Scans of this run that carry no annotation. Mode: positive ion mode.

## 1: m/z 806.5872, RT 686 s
Tall: [670.6136 671.6088]
Medium: [146.9836 672.6080 226.9443 625.5168]
Short: [671.4526]

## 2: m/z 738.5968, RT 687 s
Tall: [670.6094 671.6124]
Medium: [672.6149]
Short: [672.5674]

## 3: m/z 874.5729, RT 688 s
Tall: [226.9506 158.9637 670.5960]
Medium: [671.6044 670.5297 135.0064 227.9514]
Short: [159.9698 672.6024 671.5222 808.5807]

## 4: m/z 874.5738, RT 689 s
Tall: [226.9509 158.9657 670.6118]
Medium: [671.6016]
Short: [159.9730 146.9882]

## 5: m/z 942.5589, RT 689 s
Tall: [226.9517 158.9641]
Medium: [670.6050 671.6070 294.9392 227.9568]
Short: [670.5501]

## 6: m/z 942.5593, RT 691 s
Tall: [226.9510 158.9650]
Medium: [294.9388 670.6183 670.5873 671.6129 227.9587]

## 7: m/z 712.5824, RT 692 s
Tall: [644.5979 645.6028]
Medium: [644.5207 646.6033]
Short: [158.9645]

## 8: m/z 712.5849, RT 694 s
Tall: [644.5969 645.6031]
Medium: [646.6032]

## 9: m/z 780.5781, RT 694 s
Tall: [644.5967 645.6000]
Medium: [146.9852 723.4915 577.5194 599.5037 646.5907 646.6243 724.4973 644.4559]
Short: [597.4916 600.5081]

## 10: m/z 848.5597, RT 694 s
Tall: [158.9680 226.9541 644.6030 146.9866 645.5960]
Medium: [599.5056 782.5861 783.5812 577.5222 782.5228 599.4676 780.4947 646.5871 723.4736 724.4733 782.4746 160.9762]
Short: [256.2650 160.0260 227.9444 723.4203 478.3409]

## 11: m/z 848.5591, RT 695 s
Tall: [158.9666 226.9532 782.5560 644.6074 644.5845]
Medium: [599.4791 146.9813 783.5751 645.5754 723.4664 644.5276 645.6141 226.9229 600.5199 724.4949 146.9377]
Short: [228.9637 781.5511 204.0634 724.4416]

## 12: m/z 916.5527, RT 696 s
Tall: [226.9520 158.9668]
Medium: [782.5768 644.5963 227.9535 294.9395 645.6039]
Short: [783.5652]

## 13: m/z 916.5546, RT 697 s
Tall: [226.9522 158.9649 644.5897]
Medium: [782.5817 294.9395 723.4843 146.9841 913.1978 599.5031]
Short: [135.0082 294.9142 780.4800 227.9543 914.2241]

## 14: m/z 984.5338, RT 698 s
Tall: [226.9499 158.9641]
Medium: [362.9235 782.5784 644.6006 645.5980 644.5385 294.9195 227.9500 783.5656]
Short: [239.0952 780.5450]

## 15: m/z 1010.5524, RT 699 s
Tall: [226.9523 158.9667]
Medium: [226.9106 294.9422 670.6013 671.6061]
Short: [227.9505 808.5946]

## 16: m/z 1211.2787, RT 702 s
Tall: [1211.2751 1209.2709]
Medium: [357.0669 226.9522 372.0854 355.0661 373.1014 430.9156 362.9268 1209.1329 356.0758 782.5648 371.0984 431.0938 241.0949 239.0939 374.1148 167.0525 301.0690 358.0734 299.0575 299.0861 352.8820 298.9404 294.9276 702.8557 1151.2874 1209.0090]

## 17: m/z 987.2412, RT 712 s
Tall: [985.2392 987.2347]
Medium: [782.5656 226.9454 357.0691 360.0293 299.0496 239.0886 431.0851 301.0608 430.0974 780.4803 723.5018 167.0580 359.0193 300.0504 146.9783]
Short: [358.0703 158.9619 227.0470 241.0843 417.0379 783.5547 355.0666]

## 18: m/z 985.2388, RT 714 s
Tall: [985.2416 299.0628 239.0964 359.0328]
Medium: [355.0606 357.0677 300.0643 429.0870 782.5577 301.0601 430.0924 225.0457 167.0586 356.0659 503.0999 373.0806 361.0301 226.9429 358.0600 360.0128 505.0997 241.0804 240.0892 431.0776 783.5712 227.0322 149.0447 295.1072]

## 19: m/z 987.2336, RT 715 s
Tall: [985.2366 987.2315]
Medium: [782.5752 299.0615 783.5807 226.9459 241.0900 431.0782 239.0881 240.0994 355.0702]
Short: [359.0120 301.0618]

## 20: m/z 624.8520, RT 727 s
Tall: [622.0252 226.9497]
Medium: [623.0369 621.9350 158.9621 216.9238 540.0050 218.9236 393.9606 557.9860 475.9703 477.9947 270.9646 200.9524 284.2906 266.2761]
Short: [216.8946 357.1249 373.9849 264.2700 541.0302 413.9585 308.3028 392.0153 621.8080 476.9975]

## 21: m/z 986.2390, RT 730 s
Tall: [986.2393]
Medium: [782.5586 783.5655 226.9524 780.4686]
Short: [723.4800 780.4292 599.5005 240.0974 431.0827 780.5624 781.4806 356.0690 239.0939 167.0578 783.4641 299.0579 984.6871 362.9128 158.9671 355.0693 505.1091 724.5052 360.0183 514.8701 358.0742 300.0689 357.0793]

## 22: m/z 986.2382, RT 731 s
Tall: [986.2346]
Medium: [782.5713 226.9531 783.5742 780.4836]
Short: [723.4954 158.9684 146.9836 599.5022 724.5144 239.1013 781.5018 286.9908 299.0552 784.5784 931.5386 378.9233 850.5814 577.5190 783.4655 430.0928 526.2484 239.0623 437.8946 601.5131 796.5767 932.5600 780.5710]

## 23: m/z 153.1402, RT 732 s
Tall: [153.1414]
Medium: [125.1074]
Short: [98.0918 111.1208 111.0967 110.0773 109.0568 108.0804 97.0832 106.0689 138.1126]

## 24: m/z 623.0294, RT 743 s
Tall: [623.0326 540.0054 477.9878 558.0093 393.9697 455.9846 475.9841]
Medium: [413.9672 540.9996 331.9520 415.9690 351.9623 349.9634 493.9940 269.9362 457.9844 291.9382 559.0193 289.9464 290.9278 353.9415 333.9410 287.9374 395.9603]
Short: [373.9644 311.9377 243.9404 414.9704]

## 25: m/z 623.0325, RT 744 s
Tall: [540.0063 623.0330 477.9878 558.0188 393.9707 475.9911 455.9927]
Medium: [413.9712 415.9708 331.9551 351.9592 541.0082 289.9443 269.9392 457.9847 353.9523 559.0114 291.9314 267.9431 329.9596 311.9484 415.9178 395.9483 309.9537 287.9362 478.9813 204.9761 495.9991]

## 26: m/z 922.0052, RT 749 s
Tall: [136.0776 184.0725 226.9474 790.0317 274.0954 721.6228]

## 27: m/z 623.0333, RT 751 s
Tall: [540.0061 623.0326 477.9916 558.0187 393.9707]
Medium: [475.9915 455.9874 415.9746 413.9763 541.0176 331.9543 353.9543 351.9569 373.9627 457.9825 478.9818 289.9432 333.9485 290.0045]
Short: [269.9377 371.9698 290.9263 287.9477 391.9710 274.9351 352.9442 395.9590]

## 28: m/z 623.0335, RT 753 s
Tall: [540.0042 623.0325 477.9892 558.0171 393.9680 455.9863]
Medium: [475.9921 413.9708 541.0098 415.9707 331.9538 457.9798 351.9573 289.9431 333.9480 290.9259 353.9585 287.9485]
Short: [478.9870 269.9386 245.9364 291.9376]

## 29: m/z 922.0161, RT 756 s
Tall: [922.0095]
Medium: [301.1396 622.0352 301.0955 337.2751]
Short: [739.9173 226.8925 719.6638 790.0175 250.9377 238.9577 565.9626 888.2916 178.9742 547.0378 665.7960 200.1358]

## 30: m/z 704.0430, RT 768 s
Tall: [644.0051 645.0043]
Medium: [643.9488 602.0011 644.9431 245.0235 646.0377 402.8673 286.9755]
Short: [256.9329]

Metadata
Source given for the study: animalia
Acquired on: maXis
Preparation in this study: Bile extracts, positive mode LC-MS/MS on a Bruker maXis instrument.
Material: bile
Method: positive mode LC-MS/MS, maXis
Title: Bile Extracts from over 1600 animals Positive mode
